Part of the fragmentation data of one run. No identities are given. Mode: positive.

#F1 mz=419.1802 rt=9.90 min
130.0964 11
135.0891 13
137.0349 100
147.1228 10
218.0934 10
220.1149 9
272.1668 8
283.1590 19
290.0589 7
383.2805 8

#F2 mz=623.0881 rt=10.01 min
331.9841 11
394.0095 21
414.0183 11
416.0144 18
456.0291 14
476.0395 17
478.0344 34
540.0575 81
558.0727 26
623.0915 100

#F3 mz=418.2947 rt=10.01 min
129.1128 20
130.0964 26
137.0352 100
138.0378 10
147.1254 26
220.1163 34
283.1549 54
284.1570 9
319.2163 28
418.2915 77

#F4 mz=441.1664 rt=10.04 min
159.0191 16
169.1105 20
260.1116 20
305.1396 100
306.1449 17
307.1430 6
441.1678 14

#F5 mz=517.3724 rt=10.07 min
177.0870 6
211.1270 9
300.2194 14
301.2287 10
319.2126 10
339.0733 7
400.2883 11
418.2923 42
419.2961 20
517.3701 100

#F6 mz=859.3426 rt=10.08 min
237.1662 8
272.2030 5
283.1545 5
305.1385 47
318.0888 6
418.2867 8
441.1669 100
442.1703 25
443.1738 5
517.3726 7

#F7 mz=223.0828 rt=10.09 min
113.0839 36
124.0750 29
165.0438 42
169.0432 51
177.1501 85
183.0900 35
191.0183 82
207.0533 90
208.0482 49
209.0323 100

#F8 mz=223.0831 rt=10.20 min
133.0256 39
133.0965 31
159.1137 21
165.0401 41
179.1323 45
191.0159 65
207.0507 100
209.0288 80
210.0244 30
211.0244 31

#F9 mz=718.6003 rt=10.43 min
97.0733 9
132.0770 9
204.1026 8
223.1512 9
339.3247 15
409.2552 8
577.5705 100
578.5782 77
579.5912 14
580.5904 12

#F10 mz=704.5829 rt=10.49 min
113.1429 7
123.0564 7
184.0888 7
295.2537 7
305.0945 10
313.3059 7
366.1984 10
563.5530 100
564.5571 43
565.5668 11

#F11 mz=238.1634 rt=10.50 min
108.0896 8
135.0966 6
135.1119 5
136.1233 35
137.1083 9
148.0879 24
178.1374 100
179.1400 23
220.0291 5
238.1673 14

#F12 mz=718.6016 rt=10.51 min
109.1104 6
243.0477 6
265.2758 9
313.3019 6
330.0981 8
432.2163 7
575.5493 6
577.5700 100
578.5786 27
579.5755 11

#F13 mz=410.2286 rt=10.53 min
102.0627 33
120.0898 100
121.0963 16
166.0983 72
181.1117 16
199.1249 77
219.1532 84
220.1600 17
245.1418 25
247.1291 16

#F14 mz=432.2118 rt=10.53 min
142.0599 25
168.0399 10
188.0821 38
241.1404 19
267.1193 100
268.1185 10
333.1369 17
387.2294 11
389.2247 9
432.2123 20

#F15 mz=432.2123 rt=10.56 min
140.0771 8
142.0618 16
182.1450 9
188.0831 52
241.1403 16
267.1180 100
268.1169 9
333.1332 23
388.2058 7
432.2124 32

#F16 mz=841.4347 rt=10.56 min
188.0862 4
241.1364 5
267.1192 24
432.2117 100
433.2131 18

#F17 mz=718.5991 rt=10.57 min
210.0699 5
219.1562 5
265.2758 8
267.1167 5
308.3123 5
432.2082 23
575.5541 6
577.5724 100
578.5747 34
579.5825 11

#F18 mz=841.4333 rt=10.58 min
188.0831 6
241.1373 5
267.1178 31
268.1238 5
293.1378 4
333.1350 5
432.2124 100
433.2145 26
434.2325 4

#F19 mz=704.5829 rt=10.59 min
145.1216 6
267.1157 10
313.2978 8
432.2140 27
433.2239 11
437.2286 69
438.2382 18
563.5508 100
564.5569 52
565.5593 8

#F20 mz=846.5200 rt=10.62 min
119.0959 67
120.1002 10
135.0932 56
267.1230 27
281.1652 31
415.2505 87
416.2529 21
432.2145 60
433.2151 28
437.2351 100

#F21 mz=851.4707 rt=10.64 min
136.0939 4
147.0551 5
267.1158 8
432.2191 30
433.2150 5
436.1931 4
437.2336 100
438.2424 35
441.1640 5
517.1453 4

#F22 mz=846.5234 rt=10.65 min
267.1181 38
268.1173 19
415.2506 20
432.2202 100
433.2177 73
435.1831 16
436.1856 20
437.2274 38
438.2378 17
454.2085 15

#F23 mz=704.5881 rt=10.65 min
135.1300 9
188.0849 6
219.1501 7
239.2688 6
267.1299 8
432.2151 22
437.2288 6
563.5563 100
564.5618 36
565.5684 16

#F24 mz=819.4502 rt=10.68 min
102.0627 16
164.9344 13
166.1017 40
219.1511 100
267.1200 13
275.1278 12
293.1405 83
294.1402 21
432.2167 48
454.1970 11

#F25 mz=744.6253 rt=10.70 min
140.0809 9
188.0882 12
265.2784 16
267.1165 26
297.1653 12
432.2121 47
437.2379 14
473.0522 9
603.5917 100
604.5870 56

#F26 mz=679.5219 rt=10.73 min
123.0946 7
153.1157 7
163.0821 8
270.2671 13
351.2463 11
432.2195 14
476.1750 7
537.5370 8
677.3475 17
679.5214 100

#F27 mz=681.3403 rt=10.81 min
131.0382 7
315.1681 8
367.2502 8
589.3104 7
591.3303 20
592.3287 12
635.3273 8
679.5070 9
679.5417 7
681.3353 100

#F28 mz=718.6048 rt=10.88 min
109.1110 10
239.2577 4
265.2784 10
266.2779 4
313.2967 7
339.3162 5
575.5534 8
577.5712 100
578.5767 35
579.5712 4

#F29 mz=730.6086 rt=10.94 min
111.1267 7
121.1158 14
145.0303 6
164.0211 8
164.9377 7
294.3048 11
564.5622 8
589.5770 100
590.5892 39
591.5865 14

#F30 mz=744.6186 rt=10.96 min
95.0956 8
137.1488 8
165.1820 6
265.2776 7
353.3367 8
603.5908 100
604.5916 58
605.5853 8
605.6207 15
742.3607 6

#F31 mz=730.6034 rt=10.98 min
109.1142 9
111.1217 8
121.1092 8
247.1566 7
416.2755 9
586.5407 6
589.5792 100
590.5709 49
591.5833 15
592.5688 8

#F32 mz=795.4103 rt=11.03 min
111.0601 6
123.0580 6
241.2135 8
382.1169 8
431.1468 7
563.5435 8
705.4077 14
761.6362 7
792.3619 6
795.4167 100

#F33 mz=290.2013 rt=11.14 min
117.0703 11
118.0750 100
119.0794 10
144.0900 3
146.0735 4
219.1273 5
288.1717 3

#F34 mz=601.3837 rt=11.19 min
127.0873 3
142.0753 5
160.0870 5
186.0698 10
312.1869 100
313.1850 23
314.1903 4
319.2484 4
334.1645 5
348.9843 3

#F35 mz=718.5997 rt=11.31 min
95.0939 7
239.2590 5
265.2776 6
308.3213 6
313.2959 5
575.5528 10
576.5551 4
577.5698 100
578.5728 43
579.5764 13

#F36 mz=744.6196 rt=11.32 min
95.0948 3
149.1499 4
247.2683 4
265.2750 6
308.3207 5
339.3131 3
603.5865 100
604.5909 33
605.5922 12
741.5847 4

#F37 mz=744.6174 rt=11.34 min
97.1091 3
121.1130 4
247.2617 4
265.2736 11
308.3200 7
339.3149 5
427.2748 3
603.5883 100
604.5891 35
605.5857 14

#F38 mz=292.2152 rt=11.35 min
103.9316 11
107.0578 8
120.0900 100
121.0938 19
145.0813 9
166.1028 19
193.1490 12
248.1720 10
249.1781 18
290.1483 9

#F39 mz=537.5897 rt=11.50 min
142.1165 5
259.1309 6
281.3209 11
282.3074 100
283.0521 8
283.3091 20
284.3360 5
299.3335 23
441.3665 5
461.3103 6

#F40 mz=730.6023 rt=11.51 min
97.1085 4
149.1454 4
223.1087 4
265.2783 15
308.3223 6
564.5743 4
589.5718 100
590.5710 43
591.5824 10
728.5369 5

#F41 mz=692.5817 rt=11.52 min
109.1077 8
163.1270 8
323.1796 8
549.5367 100
550.5368 25
551.4921 8
551.5536 89
552.5557 41
689.5115 8
690.5762 9

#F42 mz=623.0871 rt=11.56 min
394.0047 18
414.0149 15
416.0097 11
456.0257 13
476.0355 18
478.0294 33
540.0530 72
541.0555 11
558.0661 22
623.0867 100

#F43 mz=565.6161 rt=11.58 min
132.9191 8
281.3174 14
282.3041 100
283.3085 28
284.3094 9
299.3366 23
310.3371 68
311.3434 29
327.3690 21
565.6227 10

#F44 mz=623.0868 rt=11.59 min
394.0057 21
414.0136 15
416.0116 13
456.0297 19
476.0382 19
478.0326 36
540.0538 97
541.0567 12
558.0670 28
623.0883 100

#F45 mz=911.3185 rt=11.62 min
103.0811 6
147.1156 11
554.0559 100
555.0509 14
556.0681 6
576.5428 5
686.1439 6
730.1776 5
909.4718 9
911.3293 30

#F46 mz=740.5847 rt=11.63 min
97.1104 11
149.1499 12
164.0230 42
233.0591 12
577.5678 23
599.5478 30
603.5914 100
697.5359 23
738.5765 18
740.5899 13

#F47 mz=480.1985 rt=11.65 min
223.0823 67
224.0833 14
225.0631 83
226.0629 27
281.0750 19
285.0364 11
299.0870 100
300.0901 13
301.0870 16
355.0979 19

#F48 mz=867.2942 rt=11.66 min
111.0900 18
251.1114 12
269.0192 11
554.0596 100
555.0692 25
556.0557 20
560.5502 9
563.5563 29
564.5490 13
867.3032 10

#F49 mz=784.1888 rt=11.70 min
175.1189 6
185.0912 10
229.1300 6
245.1565 6
278.1963 6
286.1895 18
554.0446 7
555.0447 8
782.5634 6
784.1894 100

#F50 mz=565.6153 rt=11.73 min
281.3188 17
282.3026 82
283.3014 8
299.3351 9
309.3501 18
310.3378 100
311.3453 35
327.3655 15
563.4380 10
565.6147 8

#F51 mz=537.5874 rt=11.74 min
241.2342 5
281.3168 22
282.3056 100
283.0519 7
283.3058 22
299.3285 22
300.3298 8
461.3174 8
485.3537 6
486.3643 6

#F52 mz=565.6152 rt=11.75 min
281.3223 15
282.3031 100
283.3049 16
299.3331 11
309.3579 11
310.3383 85
311.3420 17
327.3676 17
328.3659 8
428.1782 7

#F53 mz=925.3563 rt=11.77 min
223.0811 18
285.0341 16
299.0894 22
355.1014 100
356.1016 23
357.0900 16
359.0589 29
371.1362 26
429.1296 25
430.1225 23

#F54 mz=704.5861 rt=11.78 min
95.0967 3
239.2589 3
294.3020 9
313.2989 5
325.3017 4
355.0971 6
356.1010 3
563.5530 100
564.5561 51
565.5636 11

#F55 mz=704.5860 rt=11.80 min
109.1086 3
135.1280 7
239.2552 6
294.3069 9
299.0858 5
313.2991 5
355.0996 7
563.5522 100
564.5552 37
565.5685 10

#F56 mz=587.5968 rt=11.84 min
185.1022 5
209.0996 7
223.1332 6
305.2748 11
306.2758 6
316.2239 6
331.9893 5
431.1784 5
558.0652 16
587.5981 100

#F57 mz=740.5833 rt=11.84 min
120.9791 35
164.0229 40
577.5721 40
599.5496 27
600.5638 24
603.5916 100
697.5393 19
737.5635 16
738.5631 19
740.5907 22

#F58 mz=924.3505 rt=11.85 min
285.0327 20
299.0908 49
355.1005 100
356.1028 27
357.0984 20
359.0649 16
371.1403 49
373.1143 21
429.1263 50
445.1625 17

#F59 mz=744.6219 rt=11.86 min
135.1302 6
191.1997 6
265.2735 6
294.3047 6
308.3201 8
311.2830 7
313.2986 4
603.5862 100
604.5848 53
605.5994 14

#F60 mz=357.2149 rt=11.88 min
132.1132 8
153.1383 9
188.0414 15
203.0670 100
203.1138 13
204.0704 16
205.0666 12
310.1292 7
337.1886 20
355.3134 8

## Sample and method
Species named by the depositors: Colostethus panamansis
Acquired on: maXis
Extract: ethyl acetate
Setting: dorsal skin
Medium: R2A broth
Data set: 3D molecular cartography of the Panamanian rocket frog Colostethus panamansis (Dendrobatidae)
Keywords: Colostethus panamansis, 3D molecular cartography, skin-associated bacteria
